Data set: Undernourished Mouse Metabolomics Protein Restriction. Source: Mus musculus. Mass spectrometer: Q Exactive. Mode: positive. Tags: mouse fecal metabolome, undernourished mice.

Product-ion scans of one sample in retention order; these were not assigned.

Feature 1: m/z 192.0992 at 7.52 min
1) (79.0530;36)
2) (91.0528;52)
3) (103.0527;100)
4) (105.0684;143)
5) (107.0476;43)
6) (118.0630;91)
7) (119.0477;32)
8) (120.0790;302)
9) (129.0681;85)
10) (144.0784;37)
11) (146.0943;1000)
12) (192.0987;192)

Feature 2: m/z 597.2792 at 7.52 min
1) (54.0705;40)
2) (66.9674;46)
3) (67.0535;51)
4) (69.0687;56)
5) (81.0685;142)
6) (85.0635;52)
7) (86.0953;90)
8) (91.0530;48)
9) (93.0685;93)
10) (95.0844;88)
11) (105.0682;65)
12) (106.9513;44)
13) (107.0841;135)
14) (109.0995;88)
15) (119.0837;73)
16) (121.0993;60)
17) (126.0202;463)
18) (133.0993;123)
19) (135.1149;84)
20) (145.0990;71)
21) (147.1153;59)
22) (149.0940;52)
23) (149.1301;57)
24) (159.1147;81)
25) (161.1301;117)
26) (174.0225;42)
27) (187.1457;61)
28) (189.1248;53)
29) (201.1604;121)
30) (208.0603;73)
31) (215.1762;60)
32) (321.2513;55)
33) (339.2617;78)
34) (435.4954;47)
35) (464.2748;1000)
36) (482.2867;148)

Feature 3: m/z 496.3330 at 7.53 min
1) (57.0693;42)
2) (60.0801;158)
3) (71.0719;54)
4) (71.0846;30)
5) (86.0951;509)
6) (98.9827;35)
7) (104.1055;965)
8) (124.9980;287)
9) (184.0706;1000)
10) (478.3216;70)
11) (496.3321;426)

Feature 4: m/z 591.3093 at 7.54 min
1) (120.0789;37)
2) (124.0740;95)
3) (136.0733;75)
4) (164.0689;53)
5) (180.0993;625)
6) (211.1190;48)
7) (214.1434;48)
8) (225.1360;37)
9) (241.1302;43)
10) (273.1554;123)
11) (299.1344;150)
12) (300.1384;31)
13) (301.1504;1000)
14) (303.1654;259)
15) (343.1600;514)
16) (445.9986;35)
17) (466.2295;153)
18) (467.2315;42)
19) (591.3080;234)

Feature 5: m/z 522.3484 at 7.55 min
1) (60.0801;58)
2) (86.0952;318)
3) (104.1056;58)
4) (124.9981;216)
5) (184.0708;1000)
6) (522.3453;59)

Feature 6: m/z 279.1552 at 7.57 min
1) (57.0693;59)
2) (121.0266;38)
3) (149.0212;1000)
4) (201.0433;103)
5) (219.0537;154)

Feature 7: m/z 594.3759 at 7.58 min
1) (55.0538;44)
2) (57.0693;101)
3) (69.0325;223)
4) (69.0689;72)
5) (71.0845;75)
6) (81.0323;138)
7) (81.0687;57)
8) (83.0115;31)
9) (83.0843;70)
10) (85.0271;405)
11) (85.1001;39)
12) (87.0065;164)
13) (93.0687;41)
14) (95.0841;38)
15) (97.0269;161)
16) (97.0997;42)
17) (99.0425;63)
18) (105.0167;30)
19) (109.0269;43)
20) (127.0372;226)
21) (135.1151;33)
22) (145.0477;116)
23) (213.0365;48)
24) (231.0464;1000)
25) (249.0576;49)
26) (275.2691;34)
27) (293.2795;113)
28) (311.2903;206)

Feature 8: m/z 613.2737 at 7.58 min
1) (55.0537;46)
2) (81.0687;82)
3) (93.0685;80)
4) (95.0841;68)
5) (105.0684;81)
6) (107.0840;91)
7) (109.0996;58)
8) (119.0839;69)
9) (126.0202;641)
10) (131.0835;59)
11) (133.0993;70)
12) (143.0833;47)
13) (145.0990;85)
14) (147.1147;69)
15) (157.0990;100)
16) (159.1145;107)
17) (171.1141;80)
18) (183.1140;77)
19) (185.1298;89)
20) (197.1288;46)
21) (199.1451;130)
22) (208.0608;147)
23) (209.1292;194)
24) (211.1449;61)
25) (213.1607;88)
26) (225.1601;50)
27) (227.1398;167)
28) (227.1750;85)
29) (241.1907;45)
30) (319.2370;197)
31) (337.2473;349)
32) (462.2604;1000)
33) (480.2707;548)
34) (498.2808;429)
35) (516.2909;193)
36) (533.3164;44)

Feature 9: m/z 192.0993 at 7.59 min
1) (79.0530;47)
2) (91.0525;49)
3) (103.0528;113)
4) (105.0684;167)
5) (107.0475;58)
6) (117.0555;37)
7) (118.0635;77)
8) (119.0472;35)
9) (120.0792;314)
10) (129.0680;82)
11) (131.0480;35)
12) (131.0708;41)
13) (146.0943;1000)
14) (192.0985;170)

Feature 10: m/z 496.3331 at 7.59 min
1) (57.0693;40)
2) (60.0801;144)
3) (71.0719;65)
4) (86.0951;510)
5) (98.9829;32)
6) (104.1055;882)
7) (124.9981;284)
8) (184.0707;1000)
9) (478.3210;71)
10) (496.3322;353)

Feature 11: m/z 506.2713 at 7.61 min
1) (67.0533;67)
2) (79.0529;85)
3) (81.0686;125)
4) (86.0950;79)
5) (91.0528;71)
6) (93.0689;214)
7) (95.0842;215)
8) (104.1056;234)
9) (105.0686;75)
10) (107.0839;143)
11) (119.0838;160)
12) (121.0998;101)
13) (124.9983;66)
14) (133.0992;158)
15) (143.0836;66)
16) (145.0993;93)
17) (157.0995;77)
18) (159.1147;271)
19) (211.1441;63)
20) (213.1602;167)
21) (286.7234;60)
22) (355.2581;1000)
23) (365.0821;64)
24) (373.2679;872)
25) (400.4759;73)
26) (470.3484;79)

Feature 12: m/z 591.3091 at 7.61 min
1) (96.1313;51)
2) (124.0740;101)
3) (136.0740;105)
4) (164.0679;83)
5) (169.1460;47)
6) (180.0993;625)
7) (211.1181;48)
8) (271.1371;64)
9) (273.1539;130)
10) (299.1344;175)
11) (301.1503;1000)
12) (303.1653;307)
13) (343.1598;571)
14) (466.2249;230)
15) (467.2302;111)
16) (591.3099;394)

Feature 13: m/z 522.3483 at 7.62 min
1) (60.0801;161)
2) (71.0719;55)
3) (86.0951;527)
4) (104.1055;974)
5) (124.9981;264)
6) (184.0706;1000)
7) (504.3374;66)
8) (522.3475;417)

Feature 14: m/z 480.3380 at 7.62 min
1) (60.0801;180)
2) (71.0719;119)
3) (86.0952;854)
4) (98.9828;95)
5) (104.1055;1000)
6) (124.9981;597)
7) (165.0885;35)
8) (181.0233;128)
9) (184.0707;386)
10) (240.0958;78)
11) (480.3376;928)

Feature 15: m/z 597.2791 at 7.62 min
1) (55.0537;52)
2) (81.0688;104)
3) (95.0840;87)
4) (105.0681;59)
5) (107.0838;108)
6) (109.0997;88)
7) (119.0840;90)
8) (126.0199;511)
9) (130.9892;50)
10) (135.1147;86)
11) (138.8402;49)
12) (147.1146;64)
13) (161.1303;81)
14) (175.1448;67)
15) (199.1441;88)
16) (201.1606;85)
17) (204.9989;61)
18) (208.0605;139)
19) (211.1444;84)
20) (213.1598;72)
21) (215.1760;63)
22) (262.0233;58)
23) (298.0254;66)
24) (339.2634;82)
25) (464.2762;1000)
26) (482.2850;201)

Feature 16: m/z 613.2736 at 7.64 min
1) (55.0537;47)
2) (81.0687;82)
3) (93.0685;80)
4) (95.0841;78)
5) (105.0683;82)
6) (107.0840;98)
7) (109.0998;50)
8) (119.0837;99)
9) (126.0201;649)
10) (131.0838;62)
11) (133.0992;80)
12) (143.0833;58)
13) (145.0989;90)
14) (147.1146;64)
15) (157.0990;111)
16) (159.1147;109)
17) (161.1303;45)
18) (171.1144;75)
19) (183.1143;53)
20) (185.1296;103)
21) (199.1453;132)
22) (208.0606;113)
23) (209.1294;191)
24) (211.1453;61)
25) (213.1605;104)
26) (225.1605;44)
27) (227.1396;168)
28) (227.1758;81)
29) (241.1915;55)
30) (319.2375;206)
31) (337.2472;328)
32) (462.2602;1000)
33) (480.2704;573)
34) (498.2809;438)
35) (516.2911;206)
36) (533.3185;44)

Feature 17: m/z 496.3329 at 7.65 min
1) (57.0693;36)
2) (60.0801;150)
3) (71.0719;44)
4) (86.0952;488)
5) (104.1055;894)
6) (124.9981;256)
7) (184.0707;1000)
8) (478.3217;66)
9) (496.3325;365)

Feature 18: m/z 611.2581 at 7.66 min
1) (55.0537;60)
2) (81.0689;63)
3) (93.0684;64)
4) (95.0840;102)
5) (105.0686;55)
6) (107.0839;66)
7) (108.0095;62)
8) (119.0841;82)
9) (126.0201;789)
10) (133.0992;55)
11) (157.0990;121)
12) (169.0983;83)
13) (183.1147;87)
14) (185.1301;103)
15) (195.1121;54)
16) (197.1297;66)
17) (199.1449;126)
18) (208.0607;241)
19) (209.1297;133)
20) (211.1443;80)
21) (223.1455;59)
22) (225.1605;67)
23) (227.1392;207)
24) (229.1546;85)
25) (235.1446;112)
26) (253.1549;112)
27) (277.1908;50)
28) (317.2224;197)
29) (335.2317;581)
30) (353.2413;128)
31) (378.1673;81)
32) (460.2466;337)
33) (478.2546;1000)
34) (496.2641;319)
35) (514.2758;816)
36) (531.3027;153)

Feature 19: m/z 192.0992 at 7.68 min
1) (79.0528;42)
2) (91.0529;54)
3) (103.0528;92)
4) (105.0684;180)
5) (107.0478;31)
6) (118.0631;94)
7) (119.0474;33)
8) (119.0831;34)
9) (120.0790;346)
10) (129.0686;99)
11) (146.0943;1000)
12) (192.0989;178)

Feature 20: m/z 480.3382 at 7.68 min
1) (60.0801;139)
2) (71.0719;100)
3) (86.0951;713)
4) (98.9828;73)
5) (104.1055;865)
6) (124.9981;471)
7) (181.0233;112)
8) (184.0707;320)
9) (240.0960;82)
10) (480.3376;1000)

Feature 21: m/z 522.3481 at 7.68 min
1) (60.0801;155)
2) (69.0689;35)
3) (71.0719;57)
4) (86.0952;516)
5) (98.9826;32)
6) (104.1055;962)
7) (124.9981;274)
8) (184.0707;1000)
9) (504.3371;87)
10) (522.3477;421)

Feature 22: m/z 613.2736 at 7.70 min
1) (67.0534;51)
2) (79.0531;53)
3) (81.0687;77)
4) (93.0685;66)
5) (95.0842;84)
6) (105.0686;85)
7) (107.0840;89)
8) (109.0995;49)
9) (119.0838;93)
10) (121.0993;50)
11) (126.0202;723)
12) (131.0840;65)
13) (133.0991;88)
14) (143.0835;52)
15) (145.0993;91)
16) (147.1147;62)
17) (157.0990;113)
18) (159.1146;127)
19) (171.1143;76)
20) (183.1143;70)
21) (185.1299;84)
22) (197.1309;53)
23) (199.1454;134)
24) (208.0612;165)
25) (209.1295;218)
26) (211.1455;56)
27) (213.1607;117)
28) (227.1398;158)
29) (227.1756;72)
30) (319.2375;202)
31) (337.2473;405)
32) (462.2603;1000)
33) (480.2705;581)
34) (498.2808;479)
35) (516.2916;197)
36) (533.3161;52)

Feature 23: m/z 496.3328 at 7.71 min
1) (57.0693;30)
2) (60.0801;149)
3) (71.0719;53)
4) (86.0951;451)
5) (98.9828;31)
6) (104.1055;922)
7) (124.9981;286)
8) (184.0707;1000)
9) (478.3222;93)
10) (496.3322;452)

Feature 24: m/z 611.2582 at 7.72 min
1) (81.0687;73)
2) (93.0685;73)
3) (95.0842;111)
4) (105.0686;49)
5) (119.0839;64)
6) (126.0202;697)
7) (133.0990;73)
8) (143.0844;77)
9) (145.0997;63)
10) (155.0831;57)
11) (156.0908;50)
12) (157.0989;107)
13) (169.0989;74)
14) (171.1146;84)
15) (183.1143;73)
16) (185.1297;74)
17) (197.1302;108)
18) (199.1454;71)
19) (208.0602;214)
20) (209.1297;137)
21) (211.1448;117)
22) (223.1453;52)
23) (225.1602;53)
24) (227.1395;106)
25) (229.1550;54)
26) (235.1439;127)
27) (248.0919;53)
28) (253.1548;130)
29) (317.2206;217)
30) (335.2320;572)
31) (353.2423;96)
32) (460.2445;344)
33) (478.2552;1000)
34) (496.2643;280)
35) (514.2769;653)
36) (531.3038;196)

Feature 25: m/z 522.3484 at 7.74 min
1) (60.0801;163)
2) (71.0721;42)
3) (86.0952;462)
4) (98.9827;31)
5) (104.1055;904)
6) (124.9982;268)
7) (184.0708;1000)
8) (504.3380;76)
9) (522.3478;393)

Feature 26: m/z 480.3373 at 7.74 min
1) (60.0801;164)
2) (69.0689;46)
3) (71.0719;114)
4) (81.0687;41)
5) (86.0951;784)
6) (98.9827;61)
7) (104.1055;921)
8) (124.9981;520)
9) (165.0887;78)
10) (181.0235;108)
11) (184.0707;351)
12) (240.0966;74)
13) (339.2834;28)
14) (480.3374;1000)

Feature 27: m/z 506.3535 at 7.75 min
1) (60.0801;179)
2) (71.0720;102)
3) (81.0687;49)
4) (86.0952;795)
5) (93.0685;33)
6) (95.0843;48)
7) (98.9828;72)
8) (104.1055;997)
9) (124.9981;545)
10) (145.0990;34)
11) (181.0234;131)
12) (184.0708;350)
13) (240.0957;81)
14) (355.2570;288)
15) (373.2680;213)
16) (506.3532;1000)

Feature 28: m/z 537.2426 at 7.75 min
1) (60.0703;15)
2) (65.9553;14)
3) (120.8805;16)
4) (164.2131;16)
5) (195.9767;17)
6) (204.1394;18)
7) (211.8058;23)
8) (222.1675;20)
9) (258.8439;19)
10) (260.7398;18)
11) (292.0069;19)
12) (377.0857;26)
13) (390.9663;18)
14) (404.1937;57)
15) (405.2022;68)
16) (417.1996;19)
17) (419.2167;102)
18) (433.2314;43)
19) (463.2079;61)
20) (477.2208;55)
21) (477.4803;20)
22) (478.2285;132)
23) (537.2415;1000)

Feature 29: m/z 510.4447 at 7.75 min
1) (57.0691;38)
2) (60.0802;204)
3) (69.0689;68)
4) (71.0720;39)
5) (81.0688;90)
6) (83.0018;36)
7) (83.0844;41)
8) (86.0952;562)
9) (93.0684;49)
10) (95.0841;124)
11) (104.1055;944)
12) (109.0995;53)
13) (123.1156;44)
14) (124.9980;281)
15) (149.0940;1000)
16) (165.0889;114)
17) (175.1092;65)
18) (184.0707;895)
19) (189.1244;380)
20) (203.1397;58)
21) (373.3052;265)
22) (411.3560;185)
23) (429.3655;82)
24) (492.3382;111)
25) (496.2233;42)

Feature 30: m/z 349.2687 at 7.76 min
1) (55.0536;28)
2) (57.0694;31)
3) (67.0532;35)
4) (69.0689;54)
5) (71.0844;30)
6) (81.0686;51)
7) (91.0529;27)
8) (93.0685;32)
9) (95.0841;38)
10) (109.0633;158)
11) (123.0787;346)
12) (135.0780;27)
13) (179.1404;776)
14) (293.2063;57)
15) (331.2574;26)
16) (349.2682;1000)
